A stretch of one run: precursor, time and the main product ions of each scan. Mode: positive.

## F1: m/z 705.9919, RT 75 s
644.012 100
645.001 16
602.017 13
622.028 9
582.021 9
455.986 8
649.999 8
322.063 7
379.129 7
601.953 7

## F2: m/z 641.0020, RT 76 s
641.001 100
602.017 61
518.000 27
603.034 16
289.995 14
538.865 14
538.943 14
438.005 13
167.936 12
291.880 12

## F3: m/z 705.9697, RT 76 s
644.011 100
602.019 14
645.038 11
622.030 10
413.974 9
585.952 8
635.872 7
698.990 6
487.852 6
323.944 6

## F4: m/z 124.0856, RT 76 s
124.089 100
122.022 8
84.959 6

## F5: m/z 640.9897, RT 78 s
602.031 100
518.000 43
582.024 39
601.945 38
603.043 34
357.941 31
519.859 30
422.959 27
622.022 27
270.929 26

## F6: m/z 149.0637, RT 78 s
105.037 100
109.057 41
84.952 38
132.006 35
139.134 30
105.012 27
132.056 27
142.960 27
138.040 25
104.011 22

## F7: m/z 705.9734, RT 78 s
644.009 100
705.977 64
645.007 22
703.998 11
641.010 7
443.819 7
460.892 6
582.015 6
365.926 6
602.001 6

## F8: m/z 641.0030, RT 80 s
641.001 100
602.021 71
316.933 19
248.923 18
582.019 17
510.934 16
289.943 16
318.049 14
149.060 13
332.021 12

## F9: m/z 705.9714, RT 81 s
644.015 100
602.024 32
705.979 26
645.010 17
342.188 9
622.023 9
393.974 7
582.023 7
371.975 6
518.004 6

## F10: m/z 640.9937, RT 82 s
602.034 100
337.113 30
517.999 29
536.938 28
603.008 28
617.986 26
559.146 24
270.968 23
371.993 22
167.943 21

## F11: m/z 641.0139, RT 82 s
602.025 100
601.997 79
582.025 76
341.780 42
622.029 39
272.945 38
393.976 38
540.006 38
301.123 36
456.001 36

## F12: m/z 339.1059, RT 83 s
337.105 100
237.061 4
312.945 3
266.974 2
336.999 2
147.045 2
167.043 2
258.071 2
128.166 2
336.853 2

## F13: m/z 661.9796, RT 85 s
622.031 100
659.974 30
415.971 14
640.975 13
421.899 11
661.980 11
243.950 11
558.008 11
290.929 9
659.834 9

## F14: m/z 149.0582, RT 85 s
149.060 100
105.032 16
104.070 5
114.090 4
78.997 4
126.997 4
88.014 3
122.019 3
106.034 3
132.000 3

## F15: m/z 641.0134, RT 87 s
641.007 100
602.015 71
542.200 26
541.997 26
540.000 24
393.978 24
538.016 21
218.069 20
538.506 20
603.032 19

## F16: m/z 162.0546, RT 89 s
162.057 100
144.043 12
116.051 10
105.035 10
142.019 8
117.056 8
135.093 7
137.058 6
124.036 6
128.048 6

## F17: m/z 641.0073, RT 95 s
641.001 100
602.016 69
371.962 30
172.911 23
502.534 19
227.966 18
254.882 17
442.996 17
309.952 15
156.978 15

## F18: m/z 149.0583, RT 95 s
149.059 100
105.033 16
122.016 7
78.996 5
105.961 5
132.101 5

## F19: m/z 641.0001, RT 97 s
602.027 100
413.739 34
519.993 33
603.022 32
593.044 27
448.540 24
533.610 24
241.019 21
286.941 21
318.895 21

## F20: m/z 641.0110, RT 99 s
641.006 100
602.019 42
457.229 13
519.993 13
405.491 12
521.995 12
254.906 11
575.915 11
187.942 11
263.999 11

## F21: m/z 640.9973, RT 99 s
602.027 100
562.007 87
602.009 77
617.963 45
603.034 37
582.021 36
455.994 33
499.991 33
348.009 32
495.165 32

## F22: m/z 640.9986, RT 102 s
602.021 100
309.998 18
149.064 17
490.010 16
442.840 15
212.915 14
347.980 14
375.106 14
408.984 14
607.905 13

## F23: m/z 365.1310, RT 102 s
365.135 100
268.064 14
244.080 10
272.947 9
298.102 9
303.152 9
177.111 9
261.052 9
318.914 9
176.026 8

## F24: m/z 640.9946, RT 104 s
641.001 100
602.020 33
455.975 14
269.938 11
471.870 10
593.729 9
337.101 9
300.989 8
508.802 8
299.039 7

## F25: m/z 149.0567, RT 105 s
149.059 100
105.035 18
112.063 5
126.970 4
130.960 4
88.952 4
132.003 4
102.055 3
125.999 3
140.998 3

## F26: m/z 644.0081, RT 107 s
644.010 100
641.008 20
602.020 7
641.505 4
642.006 3
540.005 2
552.586 2
435.978 1
639.959 1
180.003 1

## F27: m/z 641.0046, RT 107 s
641.008 100
602.019 56
289.944 33
339.964 15
542.004 15
481.464 14
540.004 14
629.098 14
357.075 13
603.003 13

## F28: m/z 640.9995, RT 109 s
641.008 100
602.022 37
617.983 19
332.947 15
460.538 13
185.952 12
537.404 12
441.510 11
529.543 11
538.009 10

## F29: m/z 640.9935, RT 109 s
640.998 100
602.029 66
603.018 22
562.006 18
557.267 16
248.009 16
390.825 15
312.047 15
332.976 15
487.534 15

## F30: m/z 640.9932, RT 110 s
602.029 100
270.004 52
513.951 45
601.946 44
145.044 37
360.025 37
253.039 36
498.194 36
521.990 36
164.960 34

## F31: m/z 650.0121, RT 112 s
337.102 100
519.040 14
338.110 11
150.135 10
508.018 10
278.189 10
622.047 9
602.032 9
306.925 8
266.015 8

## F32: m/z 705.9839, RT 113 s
644.006 100
705.984 41
645.014 13
602.016 9
197.018 8
246.916 8
311.969 8
582.014 8
622.030 8
269.960 7

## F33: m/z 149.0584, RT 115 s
149.060 100
105.034 26
106.035 11
132.101 7
122.017 5
139.036 5
84.960 4
120.988 4
146.040 4

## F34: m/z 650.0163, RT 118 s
337.105 100
338.100 26
358.113 11
509.049 9
177.061 9
471.948 8
86.098 8
308.122 8
369.992 7
524.479 7

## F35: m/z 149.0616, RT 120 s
149.061 100
105.034 18
130.083 4
108.989 3
146.993 3
95.048 3
126.035 3
128.017 3
132.002 3

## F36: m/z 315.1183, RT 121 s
149.060 100
150.064 21
105.031 15
112.087 4
245.966 3
299.096 3
198.014 3
298.680 3
249.082 2
313.237 2

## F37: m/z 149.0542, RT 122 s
105.034 100
131.046 40
121.067 37
121.030 33
125.049 26
130.088 25
130.003 25
145.008 24
147.080 22
97.025 18

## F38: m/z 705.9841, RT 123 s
644.013 100
80.950 13
363.975 13
582.020 12
602.066 11
583.360 11
602.021 11
608.757 10
218.017 10
622.021 10

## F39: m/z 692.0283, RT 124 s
622.030 100
668.038 13
287.955 12
540.002 12
594.477 11
141.003 11
232.930 10
325.939 10
415.965 10
605.050 10

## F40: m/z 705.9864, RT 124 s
644.009 100
705.980 31
645.026 22
602.027 17
685.970 12
451.346 11
365.138 9
622.011 9
214.076 9
515.380 9

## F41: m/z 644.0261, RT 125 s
602.021 100
641.000 82
603.013 36
542.015 29
582.006 27
580.624 26
642.375 25
459.985 24
328.349 22
546.925 22

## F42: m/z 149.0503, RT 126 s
105.032 100
132.106 37
126.948 26

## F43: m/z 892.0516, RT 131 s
622.029 100
271.032 45
623.032 19
272.039 13
156.012 10
393.966 5
624.041 4
273.035 4
455.993 4
331.954 3

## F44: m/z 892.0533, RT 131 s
622.028 100
271.030 47
156.009 16
623.035 16
273.029 11
272.034 7
558.023 5
477.994 3
475.991 3
624.028 3

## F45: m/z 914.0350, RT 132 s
293.015 100
132.110 14
645.006 12
550.436 11
779.940 10
295.008 10
534.059 9
622.026 9
641.979 9
329.048 8

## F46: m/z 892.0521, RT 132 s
622.027 100
271.032 45
623.031 14
156.008 12
272.033 6
540.007 4
315.005 3
624.025 3
290.924 3
331.959 3

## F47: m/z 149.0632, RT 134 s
105.038 100
95.077 94
88.075 79
144.963 70
130.013 68
117.013 57
146.996 57
88.958 53
132.003 53

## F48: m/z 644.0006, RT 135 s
641.000 100
602.017 43
540.002 33
641.509 28
582.022 15
266.956 14
333.023 12
477.990 12
352.344 12
523.942 12

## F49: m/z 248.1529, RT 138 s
225.091 100
248.154 69
229.204 29
226.096 19
227.148 15
155.116 14
84.082 12
113.071 9
112.110 9
120.054 8

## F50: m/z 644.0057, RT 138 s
644.008 100
641.001 33
602.010 11
582.011 6
641.498 5
603.014 5
518.002 4
374.954 4
640.898 4
331.949 3

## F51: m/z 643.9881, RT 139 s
641.005 100
602.024 82
641.498 73
582.027 20
637.964 20
402.985 18
562.005 18
494.939 18
496.939 17
225.984 16

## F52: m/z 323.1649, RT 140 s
124.075 100
183.068 13
284.860 12
215.987 11
223.111 9
125.077 8
299.930 8
249.093 8
286.129 8
306.103 8

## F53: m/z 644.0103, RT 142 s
644.014 100
641.004 16
602.017 13
241.035 8
427.020 6
149.059 6
624.028 5
479.547 5
419.989 4
600.130 4

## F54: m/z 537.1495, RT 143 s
241.039 100
389.095 71
371.083 62
223.026 54
205.016 31
259.050 29
390.093 21
187.009 17
260.053 11
375.074 11

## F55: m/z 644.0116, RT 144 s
644.014 100
641.003 18
602.023 11
368.057 6
641.518 6
641.908 6
631.006 5
603.026 5
123.043 4
269.996 4

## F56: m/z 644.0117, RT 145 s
644.014 100
641.002 16
602.026 9
642.020 5
641.520 4
393.979 4
603.011 3
238.006 3
541.204 3
393.875 2

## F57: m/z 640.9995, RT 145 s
641.009 100
602.015 72
435.991 11
582.012 11
622.301 11
469.007 11
495.300 11
163.947 10
617.973 10
609.360 10

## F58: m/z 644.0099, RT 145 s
644.010 100
641.004 22
602.026 9
641.507 5
642.021 2
246.923 2
247.935 2
521.994 2
603.015 2
413.842 2

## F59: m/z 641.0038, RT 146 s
641.005 100
602.021 52
398.380 16
408.063 16
334.257 16
270.991 14
317.992 14
344.957 13
208.068 13
395.971 13

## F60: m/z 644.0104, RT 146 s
644.012 100
641.004 17
602.022 8
518.007 3
521.493 3
582.015 3
325.135 2
457.007 2
485.589 2
617.962 2

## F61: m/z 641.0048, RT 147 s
641.002 100
602.022 75
603.027 20
538.023 15
546.827 12
422.749 12
500.092 11
331.012 11
597.966 11
233.890 10

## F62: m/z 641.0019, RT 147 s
602.022 100
641.005 49
455.988 36
435.991 32
374.077 31
369.034 27
245.941 24
601.975 23
603.053 22
393.966 21

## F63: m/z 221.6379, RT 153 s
107.048 100
206.119 46
149.058 32
207.125 21
121.076 10
108.050 8
127.145 8
105.033 7
109.050 7
90.980 6

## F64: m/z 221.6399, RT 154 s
107.048 100
206.116 75
209.073 8
108.053 8
202.122 7
195.942 6
123.116 6
206.062 5
148.070 5
90.974 5

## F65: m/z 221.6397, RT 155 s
107.048 100
206.120 36
108.052 16
100.076 6
193.009 4
112.113 4
178.097 4
85.085 4
137.061 4
123.078 4

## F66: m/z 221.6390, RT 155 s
107.048 100
206.118 66
121.063 11
195.010 11
100.075 10
217.129 9
146.168 8
199.069 8
101.109 8
203.113 7

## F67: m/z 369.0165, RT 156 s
135.117 100
300.129 100
358.018 96
338.012 85
357.996 80
344.018 76
204.853 70
250.913 67
177.042 65
224.934 65

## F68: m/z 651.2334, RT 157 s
337.108 100
338.108 78
309.166 14
544.178 14
414.072 11
511.802 9
273.045 9
280.027 9
484.910 9
371.221 9

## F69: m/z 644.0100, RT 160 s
644.008 100
640.999 19
493.582 8
583.019 6
602.031 6
498.918 6
310.175 6
353.970 6
323.877 5
479.988 5

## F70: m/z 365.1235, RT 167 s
149.010 100
299.061 100
310.935 97
224.841 94
301.144 94
112.990 90
206.930 81
212.088 81
146.991 77
329.117 77

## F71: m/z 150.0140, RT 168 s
150.013 100
105.030 95
132.002 35
138.078 32
146.033 32
115.033 27
123.022 27
122.024 25
99.002 24
110.002 17

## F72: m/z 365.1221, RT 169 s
221.998 100
261.097 90
142.146 79
327.212 75
81.073 71
213.100 69
275.163 67
207.994 60
216.016 60
222.116 54

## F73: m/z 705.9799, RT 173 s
644.009 100
705.969 25
645.020 22
381.942 12
601.902 11
609.856 11
571.339 9
641.000 9
219.999 9
555.423 8

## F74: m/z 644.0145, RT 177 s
644.012 100
641.000 18
602.025 15
641.493 5
603.028 3
518.000 3
517.402 2
582.012 2
641.297 2
304.019 2

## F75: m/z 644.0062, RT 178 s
644.011 100
641.000 13
602.013 7
641.505 6
642.008 4
603.030 3
601.975 3
424.994 2
641.926 2
622.033 2

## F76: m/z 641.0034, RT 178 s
641.009 100
602.024 92
311.001 30
460.562 24
622.028 23
413.992 21
599.877 19
417.332 18
186.945 18
389.238 18

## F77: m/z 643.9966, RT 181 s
641.009 100
602.022 77
641.523 43
642.009 38
188.010 24
622.024 24
252.936 24
562.005 22
603.023 20
477.109 19

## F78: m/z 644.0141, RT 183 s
644.008 100
641.005 29
641.506 16
602.022 9
582.013 4
349.171 3
549.329 2
642.008 2
167.074 2
407.991 2

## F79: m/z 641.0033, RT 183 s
602.015 100
641.001 86
215.028 35
316.381 33
393.967 30
331.003 27
462.805 27
273.029 26
562.002 26
624.373 25

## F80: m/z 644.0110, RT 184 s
644.012 100
640.998 15
641.496 5
602.020 3
531.054 2
622.017 2
273.000 1
451.745 1
518.023 1
545.108 1

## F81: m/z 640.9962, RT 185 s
641.004 100
602.023 32
471.102 12
637.968 12
304.943 9
558.199 8
438.020 8
332.948 7
328.990 7
445.794 7

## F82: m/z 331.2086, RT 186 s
149.059 100
331.208 43
329.191 12
150.065 11
329.164 10
256.065 8
134.042 8
143.032 8
215.118 7
271.135 7

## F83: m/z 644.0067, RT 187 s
644.009 100
640.998 15
602.022 11
641.499 5
640.949 4
340.061 3
582.023 3
331.962 3
527.031 3
479.000 3

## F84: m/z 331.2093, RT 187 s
331.209 100
149.060 77
329.192 10
150.066 8
105.034 8
201.059 6
211.071 6
84.957 4
291.123 4
173.950 4

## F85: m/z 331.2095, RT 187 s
331.208 100
149.061 46
329.195 12
150.060 4
269.145 3
124.089 3
286.084 3
121.024 3
254.190 3
127.075 3

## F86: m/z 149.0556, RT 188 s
105.034 100
130.003 27
77.036 25
121.064 18
97.007 17
122.000 16
127.037 14
116.001 13

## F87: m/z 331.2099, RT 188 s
331.210 100
149.059 45
329.194 8
150.060 4
247.252 2
292.993 2
318.136 2
219.137 2
241.128 2
99.044 2

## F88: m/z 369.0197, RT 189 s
243.939 100
300.001 98
247.931 97
339.169 73
367.168 70
340.002 56
228.915 54
301.961 54
275.017 52
358.009 52

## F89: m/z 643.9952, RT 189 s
641.001 100
602.017 81
641.522 37
641.739 33
192.995 30
305.984 29
181.054 28
220.079 27
249.981 26
404.403 24

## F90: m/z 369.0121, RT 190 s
350.007 100
125.994 86
349.002 84
330.947 61
195.131 53
276.978 50
353.956 50
212.916 48
339.243 48
128.059 47

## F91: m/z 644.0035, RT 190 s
644.010 100
641.001 27
602.024 9
603.016 6
562.020 5
641.503 4
315.033 4
337.107 4
566.007 4
181.061 4

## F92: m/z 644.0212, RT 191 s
641.003 100
602.025 61
641.502 24
603.016 22
642.008 21
323.085 14
478.555 14
604.004 13
613.687 13
477.075 12

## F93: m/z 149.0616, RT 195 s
149.060 100
105.035 13
141.025 5
96.046 4
112.076 4
131.988 4
87.044 4
130.008 2

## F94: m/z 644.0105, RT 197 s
644.009 100
641.007 38
602.017 13
603.041 8
497.994 6
337.105 6
562.006 6
539.372 5
574.080 5
319.668 5

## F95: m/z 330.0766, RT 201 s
149.059 100
264.053 22
295.095 13
246.044 13
109.098 11
156.009 11
322.139 9
257.117 8
288.064 8
315.165 8

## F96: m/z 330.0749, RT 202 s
149.059 100
105.033 22
115.058 12
302.994 8
136.054 8
283.087 8
156.064 7
93.069 7
150.066 6
243.972 6

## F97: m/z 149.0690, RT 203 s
105.034 100
90.976 30
132.002 26
139.069 18
143.004 15
99.003 14
122.022 14
126.967 14
146.027 13
128.016 12

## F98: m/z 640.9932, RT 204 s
602.026 100
603.034 55
521.993 33
535.283 33
540.023 30
90.978 26
306.937 26
458.435 26
542.001 26
604.012 26

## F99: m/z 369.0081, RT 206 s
133.092 100
215.180 86
348.739 71
306.994 67
285.954 65
348.002 65
248.985 60
367.195 56
269.031 54
253.041 52

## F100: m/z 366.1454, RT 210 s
235.018 100
143.049 76
239.112 69
276.174 63
99.989 55
267.991 55
331.184 55
262.102 53
280.072 51
189.058 47

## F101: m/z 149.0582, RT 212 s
149.060 100
105.035 37
105.019 8
79.052 7
134.005 5

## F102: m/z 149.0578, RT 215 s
149.059 100
105.034 20
135.993 7
106.040 6
77.034 6
134.013 6

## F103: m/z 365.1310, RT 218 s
111.044 100
227.057 78
307.162 78
343.136 78
99.113 71
249.128 71
124.085 64
255.115 62
123.078 60
251.134 58

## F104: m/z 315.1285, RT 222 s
149.060 100
105.033 15
150.062 11
295.003 6
136.004 6
273.001 5
226.185 5
119.056 4
192.889 4
151.064 4

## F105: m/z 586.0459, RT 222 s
343.166 100
586.048 34
558.014 14
245.097 10
204.057 9
168.003 8
344.182 8
466.236 8
128.040 7
455.985 7

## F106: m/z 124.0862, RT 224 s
124.086 100
123.090 10
123.056 9
124.065 7

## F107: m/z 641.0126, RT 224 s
602.018 100
337.105 33
261.146 32
296.944 28
637.706 28
639.037 27
426.130 26
453.852 26
539.863 26
149.062 25

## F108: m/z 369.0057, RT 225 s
348.428 100
357.434 100
146.047 95
159.015 88
138.991 86
349.016 84
316.996 81
348.988 79
327.985 77
242.967 74

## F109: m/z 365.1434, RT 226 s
317.147 100
149.026 58
224.997 49
299.116 49
123.044 47
128.951 47
178.037 47
345.181 47
180.989 46
239.132 46

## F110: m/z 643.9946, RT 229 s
641.012 100
602.007 27
506.872 26
227.173 20
617.858 20
250.979 18
227.944 17
168.038 16
227.891 16
249.894 16

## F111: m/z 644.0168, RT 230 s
644.009 100
641.012 11
602.021 8
641.503 7
540.997 4
204.984 4
522.020 4
603.039 4
207.951 4
429.138 4

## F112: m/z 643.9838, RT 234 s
640.991 100
642.328 59
641.544 45
354.802 42
602.017 42
257.077 41
214.056 40
264.066 37
299.923 37
404.979 35

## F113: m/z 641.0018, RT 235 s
641.004 100
602.028 66
632.034 46
373.044 43
555.184 40
504.314 39
318.689 38
435.071 37
573.958 37
619.213 37

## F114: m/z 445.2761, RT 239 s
445.271 100
137.061 26
309.073 15
407.056 15
124.077 15
338.088 12
353.696 11
389.221 11
442.705 11
251.038 11

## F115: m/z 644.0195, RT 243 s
644.010 100
641.505 10
602.030 8
622.021 6
305.126 6
619.159 5
511.184 5
307.993 5
295.978 5
443.162 5

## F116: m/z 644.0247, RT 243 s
602.025 100
517.999 62
199.029 58
381.391 58
228.973 52
417.881 49
430.099 48
519.995 43
86.094 42
132.008 42

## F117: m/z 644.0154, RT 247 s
644.007 100
602.020 18
640.995 13
603.017 9
475.763 8
549.987 8
497.132 8
226.999 7
229.067 7
351.012 7

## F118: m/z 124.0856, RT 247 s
124.088 100
113.962 12
102.970 4
84.958 4

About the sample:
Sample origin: Homo sapiens
Acquired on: impact
Preparation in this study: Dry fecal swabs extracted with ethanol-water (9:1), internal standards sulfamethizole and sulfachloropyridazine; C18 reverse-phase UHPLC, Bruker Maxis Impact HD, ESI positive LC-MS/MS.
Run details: method: C18 reverse phase, ESI positive, Maxis Impact HD; time: day 24; extract: ethanol-water (9:1); clinical group: healthy; material: feces
Data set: Malawi Legume Study
